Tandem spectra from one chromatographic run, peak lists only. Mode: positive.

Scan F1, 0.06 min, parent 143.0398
120.0237 | 100
102.9704 | 8
102.0131 | 9
97.0077 | 24
84.9599 | 51
78.9972 | 7

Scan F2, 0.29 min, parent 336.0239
336.0260 | 13
324.0245 | 10
306.0129 | 39
232.0130 | 29
224.9927 | 8
222.0289 | 27
218.0340 | 8
216.0182 | 13
204.0183 | 29
192.0181 | 39
186.0081 | 9
174.0075 | 100
162.0067 | 4
160.0284 | 52
155.9966 | 21
148.0282 | 4
142.0176 | 41
132.9809 | 5
130.0174 | 14
116.9860 | 4
98.9755 | 9
56.9653 | 7

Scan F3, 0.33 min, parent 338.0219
338.0231 | 9
336.1886 | 4
276.0211 | 6
267.8411 | 5
264.0208 | 9
224.9924 | 18
224.0267 | 100
219.8321 | 4
206.0164 | 90
150.9916 | 18
132.9811 | 9
56.9653 | 26

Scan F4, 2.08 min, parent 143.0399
120.0238 | 100
102.9704 | 5
102.0133 | 8
97.0078 | 24
84.9599 | 27
78.9973 | 6

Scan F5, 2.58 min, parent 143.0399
120.0238 | 100
102.0133 | 8
97.0078 | 23
84.9600 | 16
79.0182 | 5
78.9974 | 7

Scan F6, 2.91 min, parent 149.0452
149.0450 | 100
135.1193 | 3
131.0325 | 4
130.9665 | 15
125.9610 | 16
122.0191 | 7
107.9504 | 16
97.0073 | 5
93.0700 | 6
93.0367 | 22
91.0578 | 29
90.9034 | 4
89.9401 | 7
75.0264 | 7
73.0472 | 17
71.9298 | 4

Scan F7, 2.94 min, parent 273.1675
273.1671 | 100
232.9294 | 14
208.9558 | 14
157.1510 | 3
147.0689 | 4
141.0021 | 3
92.1189 | 3
56.9524 | 3

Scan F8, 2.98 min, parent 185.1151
185.1149 | 67
162.0077 | 5
143.9968 | 14
102.9702 | 17
84.9599 | 100

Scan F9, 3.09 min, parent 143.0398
120.0237 | 100
102.0131 | 8
97.0077 | 25
84.9599 | 12
79.0181 | 7
78.9973 | 6
60.9582 | 5

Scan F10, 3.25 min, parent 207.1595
143.9970 | 19
125.9865 | 16
120.9811 | 5
102.9704 | 14
84.9599 | 100

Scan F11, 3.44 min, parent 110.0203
87.0043 | 100
81.0699 | 5
77.9990 | 13
67.0546 | 10

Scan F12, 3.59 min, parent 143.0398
120.0237 | 100
102.0131 | 8
97.0078 | 24
88.0233 | 14
84.9599 | 12
79.0181 | 32
78.9973 | 7
70.0130 | 7
60.9581 | 7

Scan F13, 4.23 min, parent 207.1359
143.9971 | 24
125.9865 | 15
102.9705 | 14
84.9600 | 100

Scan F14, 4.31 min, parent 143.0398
120.0238 | 100
102.0133 | 7
97.0078 | 25
88.0234 | 12
84.9600 | 11
79.0182 | 27
78.9973 | 7
70.0129 | 5
60.9582 | 10

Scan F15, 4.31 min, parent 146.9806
146.9803 | 4
142.0258 | 4
124.0152 | 74
123.9646 | 100
123.0230 | 9
122.0192 | 17
105.9627 | 4
105.9539 | 11
97.0078 | 5
64.9553 | 4
64.9276 | 16

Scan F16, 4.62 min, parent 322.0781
300.0621 | 18
299.0619 | 100
283.0307 | 17
281.0512 | 15
266.9996 | 4

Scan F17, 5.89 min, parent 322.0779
300.0623 | 15
299.0616 | 100
283.0306 | 13
281.0511 | 12

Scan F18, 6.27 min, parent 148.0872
148.0870 | 100
130.0289 | 18
124.9678 | 13
124.0151 | 5
123.9644 | 13
121.0286 | 8
105.0339 | 4
67.0295 | 3

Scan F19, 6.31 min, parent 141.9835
120.0238 | 21
118.9675 | 29
97.0075 | 6
88.0233 | 38
79.0181 | 100
75.1000 | 4
70.0129 | 21
60.9582 | 9
59.9307 | 5
56.9653 | 7

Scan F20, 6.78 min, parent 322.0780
300.0621 | 15
299.0617 | 100
283.0304 | 16
281.0495 | 11

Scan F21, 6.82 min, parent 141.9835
120.0238 | 12
118.9676 | 42
88.0232 | 34
79.0181 | 100
72.9374 | 5
70.0129 | 28
60.9582 | 11
59.9307 | 8
56.9653 | 5

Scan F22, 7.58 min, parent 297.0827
283.0309 | 100
281.0511 | 70
250.9398 | 30
232.9277 | 85
204.9328 | 26
125.1026 | 16
91.0577 | 30
84.9596 | 17
72.9854 | 16

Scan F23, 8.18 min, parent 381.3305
381.3296 | 100
367.8950 | 5
145.0433 | 30
129.0483 | 18

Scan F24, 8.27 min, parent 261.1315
261.1324 | 100
188.3461 | 9
64.4479 | 7
58.0656 | 8
51.6031 | 6

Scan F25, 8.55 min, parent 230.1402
230.1418 | 100
148.0870 | 13
81.9921 | 6
64.0652 | 5
58.0657 | 30

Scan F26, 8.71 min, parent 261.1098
261.1085 | 100
225.1067 | 12
210.1940 | 13
96.0982 | 12
69.9535 | 12
68.9795 | 10
66.0362 | 11
57.0047 | 9

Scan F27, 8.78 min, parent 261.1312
261.1309 | 100
240.8123 | 3
170.2082 | 3
58.0655 | 6

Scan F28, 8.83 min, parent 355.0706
355.0715 | 34
332.3065 | 4
331.3040 | 7
313.2931 | 5
308.8994 | 4
285.0098 | 64
268.9782 | 7
258.8632 | 4
218.8670 | 5
131.0891 | 23
117.0732 | 20
107.0520 | 4
95.0161 | 39
93.0366 | 24
91.0576 | 100
79.0214 | 20
77.0056 | 6
75.0264 | 16
73.0472 | 45
61.0109 | 17
57.0704 | 4

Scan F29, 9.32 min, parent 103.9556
62.9295 | 100
61.0401 | 27
60.0446 | 5
58.0657 | 37

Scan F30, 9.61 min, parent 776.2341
445.1198 | 6
429.0895 | 16
373.0813 | 6
371.1016 | 20
360.0309 | 8
359.0293 | 50
356.0724 | 10
355.0706 | 83
300.0635 | 8
299.0616 | 79
297.0833 | 9
286.0115 | 6
285.0100 | 58
281.0509 | 12
268.9788 | 7
239.0961 | 6
225.0433 | 32
223.0643 | 35
167.0557 | 35
149.0451 | 15
91.0575 | 100
73.0472 | 56

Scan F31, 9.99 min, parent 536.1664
415.0374 | 10
359.0287 | 8
344.9771 | 13
300.0626 | 12
299.0617 | 100
283.0301 | 5
281.0514 | 12
239.0950 | 9
225.0439 | 6
223.0649 | 5
167.0558 | 41
149.0452 | 17
91.0576 | 19
73.0472 | 11

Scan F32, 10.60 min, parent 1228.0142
1096.1863 | 8
754.3504 | 8
658.0665 | 7
605.6190 | 7
565.5692 | 34
542.1866 | 6
327.3398 | 21
310.3106 | 99
309.3278 | 29
299.3071 | 29
288.3294 | 5
282.2787 | 100
281.2967 | 35

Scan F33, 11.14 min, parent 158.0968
158.0967 | 100
134.9860 | 5
102.0913 | 4

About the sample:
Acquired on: Q Exactive
Preparation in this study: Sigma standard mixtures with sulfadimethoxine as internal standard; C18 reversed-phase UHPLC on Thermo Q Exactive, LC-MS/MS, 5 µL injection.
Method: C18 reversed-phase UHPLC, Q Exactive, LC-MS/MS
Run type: standard
Material: Sigma chemical standard mixture
Study: ONR - Primary - Standards
